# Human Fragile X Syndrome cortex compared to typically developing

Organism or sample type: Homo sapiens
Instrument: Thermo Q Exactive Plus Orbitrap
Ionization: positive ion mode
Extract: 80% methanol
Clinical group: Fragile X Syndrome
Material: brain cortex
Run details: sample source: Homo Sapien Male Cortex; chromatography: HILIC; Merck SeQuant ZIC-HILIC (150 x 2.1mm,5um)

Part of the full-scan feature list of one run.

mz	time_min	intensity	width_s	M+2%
105.954	0.05	2.0e5	6	-
308.091	0.15	3.5e4	36	-
530.529	0.20	3.0e4	10	-
290.269	0.20	2.7e4	10	-
200.128	0.22	2.5e4	10	-
124.112	0.24	2.6e4	12	-
280.036	0.27	1.7e5	6	-
146.009	0.27	6.7e4	16	-
170.060	0.27	5.3e4	23	-
160.076	0.27	4.0e4	12	-
195.113	0.27	3.7e4	6	-
123.964	0.27	3.6e4	15	-
301.141	0.27	3.4e4	19	-
136.048	0.27	3.2e4	7	-
184.189	0.27	3.1e4	6	-
192.102	0.27	2.8e4	12	-
209.128	0.27	2.7e4	13	-
139.075	0.29	3.2e4	57	-
161.111	0.29	2.5e4	20	-
125.096	0.29	2.3e4	19	-
201.147	0.32	3.1e4	16	-
187.144	0.32	2.8e4	19	-
108.056	0.32	2.5e4	29	-
134.027	0.34	2.9e4	13	-
115.112	0.34	2.4e4	15	-
226.913	0.37	1.5e5	22	-
148.097	0.37	3.5e4	18	-
184.133	0.37	2.6e4	20	-
151.112	0.37	2.3e4	15	-
209.154	0.39	2.3e4	10	-
274.097	0.41	1.8e5	6	-
382.041	0.41	9.9e4	16	-
212.105	0.41	4.2e4	20	-
95.050	0.41	3.8e4	25	-
214.216	0.41	3.0e4	13	-
235.169	0.41	2.6e4	12	-
211.144	0.41	2.5e4	12	-
87.064	0.41	2.2e4	9	-
242.158	0.44	3.5e4	13	-
106.087	0.44	2.6e4	23	-
174.112	0.44	2.3e4	20	-
114.063	0.46	3.7e4	10	-
140.107	0.49	3.2e4	13	-
181.097	0.49	2.9e4	9	-
246.133	0.49	2.5e4	10	-
107.061	0.49	2.2e4	12	-
317.115	0.51	2.6e4	13	-
212.087	0.54	4.8e4	13	-
151.075	0.54	3.2e4	22	-
191.111	0.54	2.8e4	16	-
279.232	0.56	4.3e4	39	-
226.216	0.56	3.9e4	19	-
164.115	0.58	3.7e4	34	-
238.167	0.58	3.0e4	15	-
195.113	0.58	2.8e4	16	-
161.132	0.58	2.7e4	17	-
213.123	0.58	2.6e4	9	-
103.956	0.66	6.1e5	6	-
105.954	0.66	2.8e5	6	-
158.083	0.66	1.1e5	16	-
263.081	0.66	3.7e4	20	-
156.081	0.66	3.4e4	12	-
262.144	0.68	3.5e4	57	-
121.101	0.68	2.4e4	20	-
274.274	0.71	3.7e4	55	-
118.069	0.71	3.3e4	10	-
125.096	0.71	2.5e4	16	-
413.092	0.73	9.4e4	18	-
260.194	0.73	4.1e4	70	-
214.180	0.73	3.3e4	32	-
160.076	0.73	3.2e4	15	-
142.159	0.73	3.2e4	61	-
177.127	0.73	2.9e4	10	-
174.149	0.73	2.8e4	44	-
82.066	0.73	2.7e4	60	-
200.178	0.73	2.4e4	19	-
236.028	0.75	1.9e5	16	-
105.111	0.75	1.3e5	9	-
232.040	0.75	9.5e4	19	-
96.081	0.75	4.3e4	39	-
219.185	0.75	3.4e4	44	-
100.051	0.75	2.8e4	12	-
173.081	0.75	2.6e4	19	-
92.037	0.78	4.6e5	16	-
74.095	0.78	4.6e4	18	-
161.111	0.78	3.0e4	13	-
271.227	0.78	2.7e4	39	-
75.056	0.80	3.0e4	9	-
186.149	0.83	3.6e4	41	-
145.986	0.85	2.9e5	15	-
224.914	0.85	2.1e5	10	-
144.977	0.85	4.1e4	13	-
301.141	0.85	3.4e4	39	-
121.065	0.85	3.1e4	36	-
111.081	0.85	2.8e4	10	-
212.105	0.88	4.7e4	36	-
184.170	0.88	3.8e4	64	-
288.955	0.88	3.5e4	45	-
82.014	0.88	3.2e4	34	-
281.247	0.88	2.8e4	34	-
191.085	0.90	2.2e5	10	-
226.913	0.90	1.9e5	10	-
463.198	0.90	1.5e5	9	-
292.073	0.90	1.3e5	10	-
153.139	0.90	1.2e5	16	-
229.170	0.90	1.2e5	9	-
203.121	0.90	9.8e4	10	-
141.139	0.90	9.6e4	13	-
382.041	0.90	8.6e4	15	-
245.165	0.90	8.1e4	15	-
217.107	0.90	6.4e4	79	-
211.126	0.90	5.8e4	18	-
148.087	0.90	5.2e4	13	-
167.154	0.90	4.9e4	12	-
261.131	0.90	4.5e4	18	-
266.284	0.90	4.3e4	42	-
160.170	0.90	4.2e4	48	-
150.055	0.90	4.1e4	44	-
168.102	0.90	3.6e4	51	-
183.149	0.90	3.5e4	9	-
178.086	0.90	3.3e4	23	-
186.124	0.90	3.2e4	25	-
332.185	0.90	3.1e4	41	-
151.123	0.90	3.0e4	13	-
103.956	0.93	6.4e5	15	-
278.038	0.93	5.2e5	16	-
435.167	0.93	5.0e5	10	56
92.037	0.93	5.0e5	9	-
423.130	0.93	4.0e5	6	-
131.064	0.93	4.0e5	16	-
200.143	0.93	3.8e5	7	-
198.128	0.93	3.7e5	15	-
409.271	0.93	3.2e5	12	-
290.074	0.93	3.2e5	15	-
243.185	0.93	3.2e5	10	-
105.954	0.93	3.1e5	15	-
369.084	0.93	2.4e5	6	-
411.094	0.93	2.4e5	16	-
393.297	0.93	2.3e5	12	-
133.076	0.93	2.2e5	9	-
280.036	0.93	2.1e5	16	-
182.190	0.93	2.0e5	7	-
381.120	0.93	2.0e5	6	-
183.095	0.93	2.0e5	16	-
425.128	0.93	1.8e5	6	-
129.048	0.93	1.6e5	28	-
352.182	0.93	1.5e5	20	-
202.123	0.93	1.4e5	9	-
470.420	0.93	1.4e5	7	-
128.144	0.93	1.3e5	16	-
213.138	0.93	1.2e5	12	-
371.081	0.93	1.2e5	22	-
327.073	0.93	1.1e5	20	-
173.074	0.93	1.1e5	9	-
186.114	0.93	1.0e5	18	-
238.026	0.93	1.0e5	18	-
383.118	0.93	9.9e4	13	-
143.064	0.93	9.4e4	10	-
121.966	0.93	8.2e4	13	-
209.107	0.93	8.1e4	35	-
409.151	0.93	7.7e4	15	-
108.081	0.93	7.2e4	73	-
225.138	0.93	6.7e4	20	-
148.112	0.93	4.9e4	54	-
165.048	0.93	4.9e4	48	-
184.189	0.93	4.8e4	13	-
134.060	0.93	4.7e4	9	-
138.066	0.93	4.6e4	10	-
173.156	0.93	4.5e4	47	-
170.165	0.93	4.4e4	10	-
130.061	0.93	4.3e4	44	-
171.155	0.93	4.2e4	10	-
226.216	0.93	3.8e4	31	-
264.196	0.93	3.8e4	36	-
277.180	0.93	3.5e4	67	-
138.103	0.93	3.4e4	28	-
162.091	0.93	3.4e4	10	-
167.093	0.93	3.3e4	13	-
174.055	0.93	3.1e4	13	-
115.131	0.93	2.8e4	13	-
115.112	0.95	2.5e4	22	-
74.072	0.97	5.5e5	28	-
140.070	0.97	4.6e4	57	-
187.144	0.97	3.9e4	13	-
137.060	0.97	2.5e4	18	-
181.122	0.97	2.2e4	12	-
212.084	1.00	5.2e4	39	-
130.154	1.00	4.6e4	26	-
290.269	1.02	3.4e4	54	-
105.045	1.02	2.2e4	7	-
158.118	1.05	4.0e4	28	-
170.154	1.05	3.5e4	13	-
209.154	1.05	2.8e4	18	-
222.112	1.07	4.5e4	48	-
92.058	1.07	2.5e4	13	-
274.097	1.10	1.1e5	9	-
212.106	1.10	5.0e4	18	-
325.154	1.10	3.2e4	13	-
213.123	1.10	2.9e4	36	-
281.247	1.10	2.6e4	16	-
